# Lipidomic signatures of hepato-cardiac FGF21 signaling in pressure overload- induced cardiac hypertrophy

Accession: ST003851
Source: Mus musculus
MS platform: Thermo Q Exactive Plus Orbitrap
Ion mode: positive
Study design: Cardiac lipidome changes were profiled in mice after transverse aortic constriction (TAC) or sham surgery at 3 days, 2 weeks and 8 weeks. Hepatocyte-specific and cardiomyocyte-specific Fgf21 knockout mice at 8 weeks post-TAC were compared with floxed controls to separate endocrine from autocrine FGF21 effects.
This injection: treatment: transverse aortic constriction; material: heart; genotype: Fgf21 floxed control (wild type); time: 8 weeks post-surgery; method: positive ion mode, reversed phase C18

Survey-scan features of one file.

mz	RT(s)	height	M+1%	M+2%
226.1204	461	7.6e5	-	-
208.7715	461	7.5e5	-	-
1055.7549	465	5.4e5	-	-
793.5949	469	9.3e5	-	-
1484.1061	469	9.0e5	112	-
279.2372	469	4.0e5	-	-
756.5506	471	1.1e6	-	-
788.7624	471	1.1e6	-	-
185.2014	471	4.7e5	-	-
617.4678	471	4.3e5	-	-
303.2180	471	4.3e5	-	-
338.3417	471	4.1e5	-	-
806.6068	473	9.1e5	-	-
333.2761	473	5.7e5	-	-
253.2386	473	5.0e5	-	-
303.2543	473	4.8e5	-	-
238.1075	473	4.2e5	-	-
178.0864	473	4.1e5	-	-
281.2223	473	3.9e5	-	-
293.1972	473	3.7e5	-	-
233.1286	473	3.7e5	-	-
682.5419	475	1.1e6	-	-
195.1858	475	9.4e5	-	-
278.2228	475	9.4e5	-	-
231.1493	475	9.4e5	-	-
177.1236	475	8.2e5	-	-
176.0708	475	5.2e5	-	-
320.2446	475	4.3e5	-	-
279.1703	475	4.3e5	-	-
296.2332	475	4.1e5	-	-
396.3322	475	4.1e5	-	-
157.1700	475	3.7e5	-	-
285.2366	475	3.6e5	-	-
207.1858	477	1.1e6	-	-
167.1545	477	1.0e6	-	-
227.1867	477	8.6e5	-	-
267.1703	477	7.4e5	-	-
266.1387	477	5.7e5	-	-
216.1497	477	5.1e5	-	-
276.1707	477	4.9e5	-	-
309.2173	477	3.8e5	-	-
292.2384	479	5.8e5	-	-
170.1653	479	4.7e5	-	-
162.1125	479	4.4e5	-	-
320.2333	479	4.3e5	-	-
225.1235	479	4.2e5	-	-
262.2009	479	4.1e5	-	-
277.1547	479	3.9e5	-	-
186.1279	479	3.5e5	-	-
192.1384	480	9.4e5	-	-
822.6020	480	7.0e5	-	-
987.7500	480	6.0e5	-	-
236.1868	480	5.8e5	-	-
340.3938	480	4.6e5	-	-
243.1858	480	3.8e5	-	-
840.5777	482	5.7e5	-	-
237.1235	482	4.3e5	-	-
818.6404	484	5.7e5	-	-
798.5436	484	5.0e5	-	-
283.1653	484	4.8e5	-	-
275.2119	484	3.9e5	-	-
180.1133	484	3.5e5	-	-
981.7399	486	4.6e5	-	-
293.2447	488	3.9e5	-	-
769.5580	492	5.8e5	-	-
820.6208	492	5.8e5	-	-
819.6072	494	6.6e5	-	-
785.5921	494	3.3e5	-	-
652.5072	496	6.5e5	-	-
919.6538	496	5.4e5	-	-
200.3753	498	7.1e5	-	-
868.6542	498	6.5e5	-	-
778.5769	498	5.1e5	-	-
979.7130	498	3.5e5	-	-
354.2793	500	7.0e5	-	-
692.5237	506	9.7e5	-	-
814.5356	506	6.9e5	-	-
177.1233	506	6.6e5	-	-
209.1762	506	4.8e5	-	-
231.1606	506	4.6e5	-	-
279.1704	506	4.3e5	-	-
216.1497	506	3.8e5	-	-
293.1860	506	3.7e5	-	-
738.5449	508	7.7e5	-	-
162.1118	508	5.1e5	-	-
242.2057	508	5.0e5	-	-
245.1942	508	4.6e5	-	-
183.1213	508	4.3e5	-	-
285.1810	508	3.7e5	-	-
193.1613	508	3.5e5	-	-
862.6331	510	8.6e5	-	-
759.5762	510	6.7e5	-	-
832.5848	510	6.4e5	-	-
197.2015	510	4.6e5	-	-
213.1680	510	4.5e5	-	-
250.1551	510	4.5e5	-	-
285.2365	510	4.2e5	-	-
243.1858	510	4.0e5	-	-
253.2386	510	3.9e5	-	-
262.1551	510	3.8e5	-	-
300.2071	512	4.3e5	-	-
293.2447	512	3.9e5	-	-
283.2017	512	3.8e5	-	-
307.2016	512	3.7e5	-	-
764.5612	514	7.5e5	-	-
283.2380	514	4.5e5	-	-
163.0868	514	4.3e5	-	-
705.5199	514	3.7e5	-	-
749.5896	515	5.8e5	-	-
396.3323	515	4.6e5	-	-
844.6560	517	5.6e5	-	-
1013.7655	519	6.5e5	-	-
1007.7563	519	6.1e5	-	-
369.4286	523	5.5e5	-	-
185.2014	523	4.9e5	-	-
290.1863	523	4.3e5	-	-
189.1025	523	4.2e5	-	-
804.5698	527	8.2e5	-	-
208.1527	527	4.1e5	-	-
680.4810	529	8.8e5	-	-
752.5608	529	6.0e5	-	-
255.1816	531	5.6e5	-	-
285.3345	531	5.5e5	-	-
782.5699	533	8.5e5	-	-
187.1232	535	5.2e5	-	-
955.7130	535	5.0e5	-	-
338.3417	535	4.9e5	-	-
253.2217	536	6.4e5	-	-
913.6658	536	5.5e5	-	-
162.0915	536	5.0e5	-	-
983.8768	538	7.7e5	66	-
228.1786	538	6.3e5	-	-
340.3939	538	5.2e5	-	-
237.1236	538	5.0e5	-	-
183.1212	538	4.7e5	-	-
194.1371	540	5.4e5	-	-
280.1656	540	4.8e5	-	-
275.1754	540	4.6e5	-	-
796.6232	542	6.3e5	-	-
320.2446	542	5.2e5	-	-
207.1130	542	4.9e5	-	-
185.2014	542	4.8e5	-	-
293.1973	544	4.7e5	-	-
155.1545	546	5.1e5	-	-
291.2543	546	5.0e5	-	-
218.1542	546	4.8e5	-	-
162.1122	548	6.0e5	-	-
154.1422	552	5.0e5	-	-
638.6095	554	7.4e5	-	-
275.2119	554	6.0e5	-	-
291.2068	554	5.2e5	-	-
664.6250	554	4.9e5	-	-
173.1077	554	4.5e5	-	-
243.1858	554	4.5e5	-	-
279.1816	554	4.1e5	-	-
800.7252	561	5.8e5	-	-
782.5707	563	1.1e6	-	-
396.3323	563	5.2e5	-	-
238.1075	565	4.9e5	-	-
340.3940	567	4.3e5	-	-
921.6710	569	8.7e5	-	-
321.2762	569	5.3e5	-	-
256.1909	569	4.7e5	-	-
268.2383	573	4.8e5	-	-
183.1574	574	4.5e5	-	-
237.1236	578	4.9e5	-	-
178.1077	582	4.3e5	-	-
162.1125	584	6.0e5	-	-
320.2446	584	5.1e5	-	-
190.1594	586	6.5e5	-	-
307.2130	586	4.2e5	-	-
880.6218	586	4.1e5	-	-
291.2543	588	6.2e5	-	-
159.1130	588	4.7e5	-	-
252.1788	588	4.2e5	-	-
320.2810	590	4.8e5	-	-
283.2381	590	4.7e5	-	-
253.2104	590	4.6e5	-	-
282.2177	590	4.6e5	-	-
187.1233	591	5.1e5	-	-
262.1551	591	4.3e5	-	-
796.6227	595	9.0e5	-	-
252.1820	595	5.3e5	-	-
283.2017	595	5.2e5	-	-
293.1860	595	5.1e5	-	-
208.1528	595	4.7e5	-	-
557.3992	595	4.7e5	-	-
202.1189	595	4.5e5	-	-
778.5551	597	6.7e5	-	-
321.2763	597	5.0e5	-	-
237.1236	599	4.6e5	-	-
317.2337	601	4.6e5	-	-
162.1114	603	5.4e5	-	-
241.1660	605	5.3e5	-	-
293.2448	605	5.3e5	-	-
269.1762	606	5.2e5	-	-
265.1660	606	5.0e5	-	-
285.1809	606	5.0e5	-	-
262.1552	606	4.7e5	-	-
213.1236	606	4.7e5	-	-
